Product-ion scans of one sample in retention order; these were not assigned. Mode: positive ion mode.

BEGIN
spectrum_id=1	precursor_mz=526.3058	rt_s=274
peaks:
145.099 Th / 407
147.117 Th / 152
149.130 Th / 170
199.148 Th / 161
213.162 Th / 180
215.178 Th / 161
309.257 Th / 999
310.259 Th / 262
337.249 Th / 158
355.260 Th / 408
END

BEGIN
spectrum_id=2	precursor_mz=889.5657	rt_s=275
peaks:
313.216 Th / 96
331.223 Th / 312
332.229 Th / 65
409.270 Th / 52
410.274 Th / 72
427.283 Th / 302
428.294 Th / 79
445.294 Th / 999
446.300 Th / 222
473.313 Th / 46
END

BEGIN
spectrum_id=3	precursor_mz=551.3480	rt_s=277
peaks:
121.104 Th / 42
124.075 Th / 74
136.111 Th / 690
137.111 Th / 63
180.099 Th / 999
181.103 Th / 112
259.178 Th / 444
260.181 Th / 126
426.278 Th / 110
427.277 Th / 62
END

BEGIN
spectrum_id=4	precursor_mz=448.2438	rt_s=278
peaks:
105.069 Th / 242
132.010 Th / 999
133.099 Th / 245
143.084 Th / 245
145.099 Th / 236
269.189 Th / 205
287.197 Th / 355
388.231 Th / 283
402.243 Th / 331
413.303 Th / 485
END

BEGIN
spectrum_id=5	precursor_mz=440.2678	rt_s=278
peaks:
123.114 Th / 72
187.108 Th / 73
187.144 Th / 104
201.165 Th / 68
213.163 Th / 88
215.175 Th / 77
243.228 Th / 106
268.264 Th / 171
299.255 Th / 999
300.257 Th / 189
END

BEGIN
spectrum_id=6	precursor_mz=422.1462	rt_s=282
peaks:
242.108 Th / 68
256.122 Th / 121
270.139 Th / 999
271.143 Th / 130
284.152 Th / 262
285.159 Th / 43
328.143 Th / 37
342.162 Th / 80
344.174 Th / 123
345.177 Th / 41
END

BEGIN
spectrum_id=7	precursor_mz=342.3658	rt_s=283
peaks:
184.209 Th / 369
186.220 Th / 999
202.181 Th / 166
202.219 Th / 742
END

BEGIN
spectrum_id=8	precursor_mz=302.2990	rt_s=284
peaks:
86.089 Th / 57
106.085 Th / 107
136.934 Th / 55
137.095 Th / 57
159.116 Th / 53
195.123 Th / 53
199.118 Th / 59
240.261 Th / 85
284.288 Th / 393
302.303 Th / 999
END

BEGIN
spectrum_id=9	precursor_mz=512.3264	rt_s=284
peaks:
104.105 Th / 170
119.051 Th / 28
124.997 Th / 85
144.074 Th / 33
151.070 Th / 37
165.043 Th / 58
179.107 Th / 25
184.072 Th / 999
185.077 Th / 52
494.323 Th / 65
END

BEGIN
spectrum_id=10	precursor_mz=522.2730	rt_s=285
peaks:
109.103 Th / 120
165.087 Th / 89
184.073 Th / 206
192.048 Th / 67
211.111 Th / 53
264.269 Th / 102
337.272 Th / 999
338.278 Th / 127
350.264 Th / 108
519.344 Th / 114
END

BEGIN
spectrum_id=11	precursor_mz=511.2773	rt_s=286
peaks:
144.081 Th / 103
151.073 Th / 188
184.071 Th / 340
189.124 Th / 83
203.050 Th / 61
322.304 Th / 90
385.343 Th / 80
431.247 Th / 102
449.254 Th / 145
511.285 Th / 999
END

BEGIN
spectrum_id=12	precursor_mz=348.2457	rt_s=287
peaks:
107.049 Th / 99
123.042 Th / 999
124.046 Th / 105
135.078 Th / 103
149.057 Th / 122
163.073 Th / 208
177.093 Th / 64
187.108 Th / 66
275.169 Th / 81
348.249 Th / 331
END

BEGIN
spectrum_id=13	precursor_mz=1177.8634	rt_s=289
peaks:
339.267 Th / 59
357.277 Th / 999
358.281 Th / 245
359.284 Th / 31
375.288 Th / 158
376.291 Th / 39
785.590 Th / 87
786.593 Th / 42
END

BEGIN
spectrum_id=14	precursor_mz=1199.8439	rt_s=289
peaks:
415.280 Th / 999
416.284 Th / 244
417.286 Th / 31
433.291 Th / 104
434.295 Th / 22
807.570 Th / 93
808.574 Th / 49
END

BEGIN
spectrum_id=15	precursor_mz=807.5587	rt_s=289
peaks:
357.278 Th / 57
358.279 Th / 20
415.280 Th / 999
416.283 Th / 266
417.287 Th / 32
433.290 Th / 108
434.294 Th / 26
END

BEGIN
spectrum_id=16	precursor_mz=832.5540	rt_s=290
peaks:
155.010 Th / 110
229.046 Th / 86
299.257 Th / 999
300.259 Th / 195
357.277 Th / 63
379.220 Th / 86
422.264 Th / 158
423.267 Th / 63
440.274 Th / 518
441.277 Th / 111
END

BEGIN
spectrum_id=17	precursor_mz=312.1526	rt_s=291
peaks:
103.052 Th / 73
131.047 Th / 138
141.068 Th / 742
142.072 Th / 103
169.063 Th / 999
170.066 Th / 139
197.059 Th / 330
199.075 Th / 219
227.070 Th / 338
228.071 Th / 54
END

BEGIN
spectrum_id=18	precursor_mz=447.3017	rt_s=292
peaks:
133.099 Th / 286
159.115 Th / 278
173.131 Th / 286
187.148 Th / 365
279.208 Th / 261
297.220 Th / 520
315.230 Th / 999
411.287 Th / 650
429.298 Th / 639
447.306 Th / 261
END

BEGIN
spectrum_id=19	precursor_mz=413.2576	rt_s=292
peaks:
133.102 Th / 509
135.117 Th / 540
159.120 Th / 487
161.128 Th / 475
171.116 Th / 622
211.143 Th / 657
215.183 Th / 549
261.182 Th / 496
355.259 Th / 999
356.267 Th / 481
END

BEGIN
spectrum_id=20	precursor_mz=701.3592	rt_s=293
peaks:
123.117 Th / 15
339.247 Th / 15
365.105 Th / 14
413.273 Th / 14
421.130 Th / 13
539.313 Th / 162
540.321 Th / 34
541.324 Th / 18
644.017 Th / 18
701.369 Th / 999
END

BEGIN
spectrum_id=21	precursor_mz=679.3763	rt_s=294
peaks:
109.098 Th / 128
137.131 Th / 132
149.130 Th / 112
151.146 Th / 104
175.148 Th / 113
245.225 Th / 710
263.237 Th / 999
264.238 Th / 265
337.274 Th / 671
338.277 Th / 152
END

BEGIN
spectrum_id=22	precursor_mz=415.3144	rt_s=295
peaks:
109.102 Th / 201
119.083 Th / 365
145.097 Th / 233
159.115 Th / 259
213.163 Th / 239
215.177 Th / 310
227.176 Th / 320
255.206 Th / 235
397.308 Th / 999
398.313 Th / 261
END

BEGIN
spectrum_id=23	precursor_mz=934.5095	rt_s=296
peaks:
187.107 Th / 999
209.090 Th / 139
260.159 Th / 142
274.086 Th / 131
343.139 Th / 164
371.137 Th / 506
456.223 Th / 145
484.219 Th / 671
485.227 Th / 150
597.303 Th / 404
END

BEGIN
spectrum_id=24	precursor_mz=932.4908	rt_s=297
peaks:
129.102 Th / 360
171.109 Th / 187
187.107 Th / 999
274.082 Th / 189
341.211 Th / 196
343.138 Th / 225
371.135 Th / 587
456.229 Th / 257
484.219 Th / 696
597.305 Th / 355
END

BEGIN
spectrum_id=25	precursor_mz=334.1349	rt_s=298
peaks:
199.141 Th / 62
207.030 Th / 73
223.063 Th / 199
224.070 Th / 94
225.042 Th / 999
226.043 Th / 282
227.037 Th / 162
265.011 Th / 55
283.023 Th / 56
299.060 Th / 304
END

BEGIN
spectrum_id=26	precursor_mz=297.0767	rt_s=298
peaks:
225.041 Th / 547
226.038 Th / 104
248.986 Th / 155
265.020 Th / 228
266.999 Th / 938
268.001 Th / 112
268.996 Th / 139
281.050 Th / 276
283.029 Th / 999
284.028 Th / 283
END

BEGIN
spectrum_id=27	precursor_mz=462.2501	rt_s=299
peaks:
151.075 Th / 119
176.994 Th / 82
177.162 Th / 142
195.004 Th / 180
299.255 Th / 513
300.261 Th / 119
339.255 Th / 112
401.205 Th / 87
419.216 Th / 999
420.218 Th / 113
END

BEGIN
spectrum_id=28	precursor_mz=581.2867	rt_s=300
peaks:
95.085 Th / 131
109.100 Th / 241
123.114 Th / 197
161.129 Th / 122
175.145 Th / 154
245.225 Th / 519
246.228 Th / 142
263.234 Th / 999
264.237 Th / 238
337.271 Th / 377
END

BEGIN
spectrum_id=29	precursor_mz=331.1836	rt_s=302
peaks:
173.059 Th / 219
191.105 Th / 271
197.095 Th / 244
215.105 Th / 999
216.109 Th / 161
225.127 Th / 304
229.121 Th / 181
243.137 Th / 246
267.173 Th / 309
285.184 Th / 438
END

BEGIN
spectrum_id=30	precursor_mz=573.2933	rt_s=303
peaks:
98.981 Th / 45
155.009 Th / 161
173.020 Th / 30
239.232 Th / 60
261.035 Th / 32
313.272 Th / 999
314.275 Th / 225
315.279 Th / 24
END

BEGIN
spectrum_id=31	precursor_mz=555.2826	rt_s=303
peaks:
98.982 Th / 221
109.027 Th / 49
142.937 Th / 39
151.075 Th / 43
155.009 Th / 999
156.016 Th / 71
184.074 Th / 50
239.235 Th / 59
313.272 Th / 302
314.272 Th / 86
END

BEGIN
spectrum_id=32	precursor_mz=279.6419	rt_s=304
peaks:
86.096 Th / 173
104.107 Th / 291
124.999 Th / 516
162.944 Th / 153
172.950 Th / 283
181.032 Th / 155
184.071 Th / 999
190.964 Th / 363
216.975 Th / 242
240.100 Th / 227
END

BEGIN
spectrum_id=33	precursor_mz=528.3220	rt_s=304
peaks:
161.130 Th / 145
201.161 Th / 161
215.178 Th / 288
229.157 Th / 154
236.090 Th / 422
321.255 Th / 273
339.266 Th / 505
340.271 Th / 149
492.308 Th / 999
493.311 Th / 310
END

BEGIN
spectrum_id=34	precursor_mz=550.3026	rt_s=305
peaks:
107.087 Th / 15
184.076 Th / 24
397.272 Th / 14
492.302 Th / 16
514.282 Th / 17
515.286 Th / 16
530.260 Th / 15
532.302 Th / 258
533.304 Th / 108
550.311 Th / 999
END

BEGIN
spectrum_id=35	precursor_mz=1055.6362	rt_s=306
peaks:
104.103 Th / 31
184.069 Th / 57
339.268 Th / 72
492.309 Th / 999
493.312 Th / 231
494.315 Th / 59
510.320 Th / 320
511.322 Th / 120
528.329 Th / 170
529.333 Th / 92
END

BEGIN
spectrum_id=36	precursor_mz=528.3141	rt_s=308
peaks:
201.161 Th / 197
211.148 Th / 214
215.179 Th / 219
229.155 Th / 233
236.090 Th / 382
321.255 Th / 312
337.252 Th / 189
339.267 Th / 585
492.309 Th / 999
493.314 Th / 366
END

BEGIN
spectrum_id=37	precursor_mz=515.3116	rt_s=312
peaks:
95.083 Th / 200
109.099 Th / 218
121.099 Th / 310
135.115 Th / 273
149.130 Th / 216
163.149 Th / 187
243.209 Th / 225
261.219 Th / 999
262.225 Th / 187
335.254 Th / 226
END

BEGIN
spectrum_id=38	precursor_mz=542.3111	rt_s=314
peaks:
104.105 Th / 344
146.979 Th / 210
184.071 Th / 128
337.272 Th / 167
338.277 Th / 34
473.196 Th / 37
483.246 Th / 999
484.250 Th / 271
485.253 Th / 38
542.318 Th / 108
END

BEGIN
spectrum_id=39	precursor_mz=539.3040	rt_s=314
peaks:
104.105 Th / 382
146.980 Th / 192
184.071 Th / 106
337.204 Th / 89
337.272 Th / 176
473.197 Th / 89
483.246 Th / 999
484.248 Th / 55
502.327 Th / 100
537.302 Th / 54
END

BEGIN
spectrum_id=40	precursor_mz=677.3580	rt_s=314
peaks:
104.104 Th / 402
184.074 Th / 733
245.037 Th / 158
365.102 Th / 231
515.319 Th / 999
516.323 Th / 255
END

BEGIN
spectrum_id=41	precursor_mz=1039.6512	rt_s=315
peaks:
104.106 Th / 105
184.072 Th / 214
502.328 Th / 52
520.338 Th / 999
521.341 Th / 268
522.343 Th / 42
542.319 Th / 22
END

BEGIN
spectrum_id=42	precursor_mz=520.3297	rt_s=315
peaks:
86.094 Th / 25
104.105 Th / 163
124.998 Th / 56
184.072 Th / 999
185.075 Th / 53
258.109 Th / 22
337.272 Th / 25
502.328 Th / 33
END

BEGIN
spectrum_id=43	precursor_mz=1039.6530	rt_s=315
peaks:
104.106 Th / 128
184.072 Th / 278
502.326 Th / 49
520.338 Th / 999
521.342 Th / 267
522.345 Th / 40
542.320 Th / 29
1039.667 Th / 70
END

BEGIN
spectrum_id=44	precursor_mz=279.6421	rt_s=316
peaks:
104.104 Th / 450
112.990 Th / 200
124.999 Th / 180
131.002 Th / 177
136.931 Th / 194
172.951 Th / 230
184.073 Th / 999
190.959 Th / 306
198.968 Th / 255
216.977 Th / 591
END

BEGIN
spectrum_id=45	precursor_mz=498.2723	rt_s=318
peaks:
98.982 Th / 82
144.079 Th / 104
155.010 Th / 96
173.022 Th / 74
184.073 Th / 152
313.273 Th / 999
314.272 Th / 180
325.270 Th / 77
326.273 Th / 105
336.281 Th / 63
END

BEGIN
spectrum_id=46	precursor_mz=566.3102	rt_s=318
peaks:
86.095 Th / 47
104.105 Th / 342
105.110 Th / 54
124.995 Th / 53
146.980 Th / 146
184.072 Th / 999
361.270 Th / 54
414.342 Th / 50
507.249 Th / 360
508.250 Th / 104
END

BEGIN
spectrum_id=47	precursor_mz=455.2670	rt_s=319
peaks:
95.085 Th / 119
98.982 Th / 404
155.009 Th / 999
156.011 Th / 110
187.146 Th / 86
189.161 Th / 100
191.177 Th / 93
282.277 Th / 100
313.273 Th / 577
314.272 Th / 183
END

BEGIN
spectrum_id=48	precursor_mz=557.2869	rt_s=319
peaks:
95.084 Th / 105
109.099 Th / 107
123.115 Th / 60
190.997 Th / 41
221.228 Th / 49
239.235 Th / 575
240.239 Th / 139
257.246 Th / 158
313.273 Th / 999
314.275 Th / 230
END

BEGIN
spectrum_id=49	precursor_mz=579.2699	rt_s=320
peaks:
115.036 Th / 50
149.021 Th / 45
155.007 Th / 85
212.983 Th / 69
230.993 Th / 162
249.002 Th / 149
341.051 Th / 73
353.265 Th / 999
354.268 Th / 214
579.273 Th / 77
END

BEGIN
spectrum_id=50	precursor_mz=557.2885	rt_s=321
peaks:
95.084 Th / 130
109.100 Th / 91
123.116 Th / 70
191.000 Th / 53
221.224 Th / 57
239.236 Th / 607
240.238 Th / 120
257.246 Th / 159
313.272 Th / 999
314.276 Th / 247
END

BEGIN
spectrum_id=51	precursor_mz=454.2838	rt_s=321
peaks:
95.084 Th / 40
109.100 Th / 79
147.118 Th / 40
155.011 Th / 94
203.177 Th / 36
239.235 Th / 84
257.247 Th / 94
282.276 Th / 116
313.272 Th / 999
314.276 Th / 166
END

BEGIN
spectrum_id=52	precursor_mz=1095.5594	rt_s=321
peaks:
190.999 Th / 50
209.011 Th / 35
239.235 Th / 279
240.240 Th / 40
313.271 Th / 105
537.301 Th / 169
538.303 Th / 73
539.286 Th / 999
540.291 Th / 245
541.284 Th / 65
END

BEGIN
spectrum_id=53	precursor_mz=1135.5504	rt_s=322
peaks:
230.993 Th / 41
249.004 Th / 34
341.052 Th / 31
353.265 Th / 879
354.270 Th / 240
539.284 Th / 57
561.271 Th / 32
579.280 Th / 999
580.281 Th / 243
581.279 Th / 79
END

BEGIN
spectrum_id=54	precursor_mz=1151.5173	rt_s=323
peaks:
375.027 Th / 47
595.245 Th / 999
596.250 Th / 214
597.249 Th / 79
598.247 Th / 36
601.260 Th / 39
613.252 Th / 155
614.257 Th / 49
636.267 Th / 47
925.531 Th / 38
END

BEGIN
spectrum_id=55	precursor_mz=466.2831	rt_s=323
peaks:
135.113 Th / 67
151.074 Th / 490
191.000 Th / 97
191.107 Th / 125
233.230 Th / 91
294.275 Th / 220
295.284 Th / 64
313.270 Th / 70
325.271 Th / 999
326.274 Th / 158
END

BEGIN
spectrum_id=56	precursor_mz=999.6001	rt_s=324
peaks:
187.147 Th / 456
201.163 Th / 448
235.132 Th / 638
391.296 Th / 288
435.287 Th / 253
437.302 Th / 999
438.307 Th / 254
439.315 Th / 271
453.299 Th / 251
481.290 Th / 390
END

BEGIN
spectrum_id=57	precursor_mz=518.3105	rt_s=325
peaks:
104.106 Th / 149
124.999 Th / 43
146.980 Th / 282
184.072 Th / 999
239.235 Th / 49
313.272 Th / 352
314.279 Th / 45
337.271 Th / 58
459.247 Th / 160
460.251 Th / 45
END

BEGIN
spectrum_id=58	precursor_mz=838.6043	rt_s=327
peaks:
114.094 Th / 315
161.131 Th / 314
184.073 Th / 503
255.210 Th / 999
256.212 Th / 259
257.228 Th / 137
261.218 Th / 268
433.257 Th / 144
695.479 Th / 135
820.607 Th / 269
END

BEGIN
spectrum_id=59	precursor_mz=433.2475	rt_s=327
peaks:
109.103 Th / 83
110.096 Th / 91
114.088 Th / 81
149.134 Th / 71
165.089 Th / 122
255.206 Th / 73
295.153 Th / 70
331.218 Th / 106
373.229 Th / 75
433.252 Th / 999
END

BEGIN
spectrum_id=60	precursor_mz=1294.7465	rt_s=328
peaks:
104.105 Th / 605
114.092 Th / 349
155.073 Th / 423
184.075 Th / 650
255.208 Th / 650
256.211 Th / 379
273.221 Th / 382
416.351 Th / 999
518.333 Th / 367
838.607 Th / 415
END

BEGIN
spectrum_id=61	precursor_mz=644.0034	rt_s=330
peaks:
177.005 Th / 58
203.051 Th / 999
204.059 Th / 75
315.191 Th / 69
321.139 Th / 58
325.164 Th / 64
349.242 Th / 70
465.369 Th / 475
466.370 Th / 100
622.034 Th / 213
END

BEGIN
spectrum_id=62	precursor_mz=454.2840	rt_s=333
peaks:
98.983 Th / 20
155.009 Th / 50
216.063 Th / 20
239.237 Th / 36
257.247 Th / 24
282.278 Th / 183
283.281 Th / 38
313.272 Th / 999
314.276 Th / 194
315.279 Th / 31
END

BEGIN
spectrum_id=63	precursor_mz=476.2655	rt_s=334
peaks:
165.090 Th / 444
195.003 Th / 210
228.977 Th / 94
313.272 Th / 488
314.281 Th / 92
353.267 Th / 107
415.223 Th / 131
433.230 Th / 999
434.236 Th / 189
449.193 Th / 110
END

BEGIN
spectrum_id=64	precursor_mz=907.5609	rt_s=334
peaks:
155.010 Th / 35
216.062 Th / 54
282.278 Th / 67
313.273 Th / 999
314.276 Th / 225
393.239 Th / 121
436.281 Th / 239
437.281 Th / 57
454.291 Th / 621
455.296 Th / 156
END

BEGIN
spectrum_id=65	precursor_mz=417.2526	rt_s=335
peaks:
150.101 Th / 323
175.113 Th / 317
199.139 Th / 306
213.953 Th / 845
215.958 Th / 485
226.942 Th / 306
273.223 Th / 505
281.111 Th / 317
315.226 Th / 999
316.230 Th / 379
END

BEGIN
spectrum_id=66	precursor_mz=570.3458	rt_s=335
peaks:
86.095 Th / 52
104.104 Th / 150
124.999 Th / 66
184.072 Th / 999
185.076 Th / 69
431.183 Th / 47
449.195 Th / 200
467.205 Th / 120
519.197 Th / 41
552.341 Th / 52
END

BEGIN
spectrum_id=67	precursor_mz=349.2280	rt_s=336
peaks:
85.067 Th / 326
91.053 Th / 442
98.975 Th / 999
134.995 Th / 698
187.073 Th / 271
257.139 Th / 286
275.152 Th / 403
296.935 Th / 261
305.175 Th / 307
307.158 Th / 396
END

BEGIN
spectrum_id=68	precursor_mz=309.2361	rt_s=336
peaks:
81.067 Th / 189
91.053 Th / 504
93.069 Th / 659
95.083 Th / 999
105.068 Th / 339
107.083 Th / 323
109.100 Th / 447
119.084 Th / 220
121.100 Th / 262
133.099 Th / 142
END

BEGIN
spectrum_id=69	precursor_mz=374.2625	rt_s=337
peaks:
107.048 Th / 76
109.101 Th / 79
121.100 Th / 50
123.042 Th / 999
124.046 Th / 124
137.058 Th / 46
145.061 Th / 56
163.074 Th / 157
301.181 Th / 63
374.265 Th / 224
END

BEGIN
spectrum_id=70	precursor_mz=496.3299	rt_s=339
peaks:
86.094 Th / 22
104.105 Th / 154
124.998 Th / 55
184.072 Th / 999
185.075 Th / 53
258.108 Th / 23
313.272 Th / 43
478.328 Th / 36
END

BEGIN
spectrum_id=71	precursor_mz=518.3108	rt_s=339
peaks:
104.105 Th / 279
146.980 Th / 191
184.074 Th / 44
313.272 Th / 226
314.275 Th / 54
415.219 Th / 22
459.246 Th / 999
460.250 Th / 204
461.252 Th / 29
478.324 Th / 23
END

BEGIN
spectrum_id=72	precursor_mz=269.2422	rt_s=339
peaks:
104.104 Th / 513
124.998 Th / 403
136.930 Th / 312
154.939 Th / 222
172.952 Th / 431
180.955 Th / 247
184.071 Th / 999
190.963 Th / 746
198.967 Th / 394
216.978 Th / 533
END

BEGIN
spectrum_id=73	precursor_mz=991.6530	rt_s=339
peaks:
104.105 Th / 92
184.072 Th / 191
478.327 Th / 51
496.338 Th / 999
497.342 Th / 243
498.345 Th / 39
END

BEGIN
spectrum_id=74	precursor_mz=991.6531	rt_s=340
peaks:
104.105 Th / 112
184.072 Th / 249
478.328 Th / 54
496.338 Th / 999
497.342 Th / 240
498.343 Th / 37
END

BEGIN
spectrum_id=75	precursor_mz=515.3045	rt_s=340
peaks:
104.105 Th / 541
146.980 Th / 197
184.073 Th / 76
216.978 Th / 66
240.099 Th / 36
313.272 Th / 334
449.201 Th / 34
459.245 Th / 999
460.247 Th / 50
478.327 Th / 107
END

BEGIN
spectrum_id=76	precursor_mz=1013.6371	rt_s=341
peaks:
104.105 Th / 405
184.073 Th / 65
459.248 Th / 404
460.251 Th / 70
496.339 Th / 151
497.345 Th / 49
510.356 Th / 44
518.320 Th / 999
519.324 Th / 248
1013.648 Th / 74
END

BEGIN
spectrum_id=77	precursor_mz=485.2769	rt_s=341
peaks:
95.084 Th / 53
98.983 Th / 70
155.009 Th / 152
173.021 Th / 79
184.073 Th / 29
239.236 Th / 48
313.272 Th / 999
314.275 Th / 306
315.284 Th / 20
END

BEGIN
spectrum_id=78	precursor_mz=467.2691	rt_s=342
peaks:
98.981 Th / 66
149.095 Th / 826
150.100 Th / 78
155.008 Th / 122
174.104 Th / 74
175.111 Th / 217
189.126 Th / 999
190.128 Th / 219
203.142 Th / 146
313.274 Th / 133
END

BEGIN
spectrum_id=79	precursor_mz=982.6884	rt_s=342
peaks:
104.105 Th / 389
184.074 Th / 380
459.247 Th / 345
460.254 Th / 72
478.324 Th / 56
496.337 Th / 999
497.342 Th / 270
498.343 Th / 77
518.320 Th / 805
519.324 Th / 205
END

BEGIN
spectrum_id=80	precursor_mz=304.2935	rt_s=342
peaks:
91.053 Th / 528
92.055 Th / 86
119.083 Th / 71
161.132 Th / 50
172.952 Th / 49
190.965 Th / 150
212.237 Th / 999
213.238 Th / 182
216.963 Th / 50
246.989 Th / 45
END

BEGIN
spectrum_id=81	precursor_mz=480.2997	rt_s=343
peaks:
93.065 Th / 118
135.115 Th / 174
149.094 Th / 85
165.088 Th / 913
166.093 Th / 158
184.073 Th / 85
205.122 Th / 142
308.290 Th / 94
339.287 Th / 999
340.296 Th / 176
END

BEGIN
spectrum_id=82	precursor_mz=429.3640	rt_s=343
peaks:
97.065 Th / 127
145.060 Th / 195
149.094 Th / 999
150.098 Th / 214
165.093 Th / 122
177.089 Th / 113
189.127 Th / 555
190.127 Th / 177
233.226 Th / 106
280.261 Th / 175
END

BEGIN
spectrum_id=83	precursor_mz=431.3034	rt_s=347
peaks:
106.047 Th / 449
111.119 Th / 178
116.034 Th / 256
135.114 Th / 206
145.059 Th / 999
149.094 Th / 206
233.222 Th / 498
240.097 Th / 185
251.236 Th / 305
280.263 Th / 376
END

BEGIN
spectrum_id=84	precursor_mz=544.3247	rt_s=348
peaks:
93.069 Th / 40
104.105 Th / 205
124.998 Th / 65
146.980 Th / 200
164.978 Th / 33
184.072 Th / 999
185.076 Th / 44
339.286 Th / 256
485.254 Th / 135
486.267 Th / 41
END

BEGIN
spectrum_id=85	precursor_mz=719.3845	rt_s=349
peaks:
121.101 Th / 29
251.126 Th / 24
285.100 Th / 22
307.228 Th / 41
343.229 Th / 25
469.201 Th / 129
469.275 Th / 31
491.264 Th / 254
492.261 Th / 80
719.395 Th / 999
END

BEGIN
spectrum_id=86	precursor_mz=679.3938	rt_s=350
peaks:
193.121 Th / 653
211.133 Th / 999
212.133 Th / 149
267.155 Th / 249
285.099 Th / 229
285.171 Th / 188
307.227 Th / 759
308.228 Th / 224
343.223 Th / 776
517.350 Th / 337
END

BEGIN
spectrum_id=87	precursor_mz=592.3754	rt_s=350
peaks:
157.095 Th / 94
182.090 Th / 80
199.117 Th / 231
200.121 Th / 86
217.129 Th / 999
218.130 Th / 153
261.089 Th / 93
320.140 Th / 135
367.283 Th / 128
592.383 Th / 412
END

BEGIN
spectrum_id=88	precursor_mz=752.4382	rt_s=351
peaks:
162.021 Th / 191
165.091 Th / 332
179.047 Th / 524
180.052 Th / 66
233.057 Th / 240
308.090 Th / 999
309.092 Th / 152
310.088 Th / 54
427.354 Th / 70
428.355 Th / 48
END

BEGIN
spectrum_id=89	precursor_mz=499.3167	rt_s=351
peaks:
86.093 Th / 41
104.105 Th / 127
109.102 Th / 42
124.995 Th / 74
184.072 Th / 999
185.079 Th / 69
313.273 Th / 48
337.270 Th / 171
415.316 Th / 42
469.368 Th / 41
END

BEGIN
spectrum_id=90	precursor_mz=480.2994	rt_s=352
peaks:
95.083 Th / 43
98.984 Th / 50
155.009 Th / 52
165.090 Th / 721
166.094 Th / 85
265.251 Th / 42
308.294 Th / 258
309.297 Th / 51
339.288 Th / 999
340.290 Th / 222
END

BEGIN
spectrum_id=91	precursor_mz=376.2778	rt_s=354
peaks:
107.047 Th / 51
123.043 Th / 999
124.044 Th / 94
133.063 Th / 57
135.118 Th / 41
145.066 Th / 67
149.060 Th / 126
163.073 Th / 160
175.142 Th / 33
303.193 Th / 73
END

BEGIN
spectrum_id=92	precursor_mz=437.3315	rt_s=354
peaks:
98.983 Th / 68
155.005 Th / 109
189.162 Th / 114
201.162 Th / 103
215.182 Th / 63
241.190 Th / 72
266.284 Th / 999
267.288 Th / 135
284.292 Th / 145
285.294 Th / 64
END

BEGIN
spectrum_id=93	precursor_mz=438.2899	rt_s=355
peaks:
155.011 Th / 101
158.088 Th / 26
175.150 Th / 30
266.283 Th / 999
267.287 Th / 150
284.295 Th / 250
285.296 Th / 31
364.258 Th / 34
365.259 Th / 31
438.285 Th / 39
END

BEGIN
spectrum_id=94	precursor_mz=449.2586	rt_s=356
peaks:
95.083 Th / 104
109.098 Th / 70
112.999 Th / 243
123.114 Th / 81
133.101 Th / 86
149.095 Th / 88
169.023 Th / 196
187.042 Th / 59
337.271 Th / 999
338.276 Th / 337
END

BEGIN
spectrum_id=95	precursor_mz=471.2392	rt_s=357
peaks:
98.984 Th / 784
133.100 Th / 88
134.983 Th / 181
153.045 Th / 90
155.008 Th / 999
160.038 Th / 123
178.049 Th / 538
196.060 Th / 862
197.061 Th / 125
337.272 Th / 289
END

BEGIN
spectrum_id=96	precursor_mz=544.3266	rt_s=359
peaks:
86.094 Th / 55
104.105 Th / 437
146.981 Th / 251
184.073 Th / 197
339.289 Th / 186
340.291 Th / 46
485.263 Th / 999
486.267 Th / 214
487.271 Th / 34
504.340 Th / 28
END

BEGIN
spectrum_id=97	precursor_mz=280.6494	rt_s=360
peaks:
104.104 Th / 266
112.988 Th / 198
149.012 Th / 140
162.943 Th / 142
172.949 Th / 225
184.073 Th / 999
190.961 Th / 428
198.968 Th / 234
216.978 Th / 634
228.978 Th / 245
END

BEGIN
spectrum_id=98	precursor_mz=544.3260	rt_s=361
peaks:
104.105 Th / 335
146.981 Th / 195
184.073 Th / 47
339.288 Th / 205
340.291 Th / 53
441.236 Th / 37
475.212 Th / 34
485.262 Th / 999
486.266 Th / 254
504.344 Th / 45
END

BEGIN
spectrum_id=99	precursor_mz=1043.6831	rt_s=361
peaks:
104.105 Th / 156
184.072 Th / 264
504.344 Th / 61
522.354 Th / 999
523.358 Th / 236
524.361 Th / 36
END

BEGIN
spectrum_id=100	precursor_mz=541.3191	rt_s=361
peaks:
86.094 Th / 68
104.106 Th / 595
144.080 Th / 153
146.981 Th / 198
184.071 Th / 89
339.289 Th / 318
475.207 Th / 83
485.262 Th / 999
486.265 Th / 68
504.344 Th / 98
END

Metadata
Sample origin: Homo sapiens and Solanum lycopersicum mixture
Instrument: maXis
Material: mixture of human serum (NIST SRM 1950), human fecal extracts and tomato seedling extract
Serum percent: 25
Extract: 70/30 methanol/water, SPE Oasis HLB
Dataset: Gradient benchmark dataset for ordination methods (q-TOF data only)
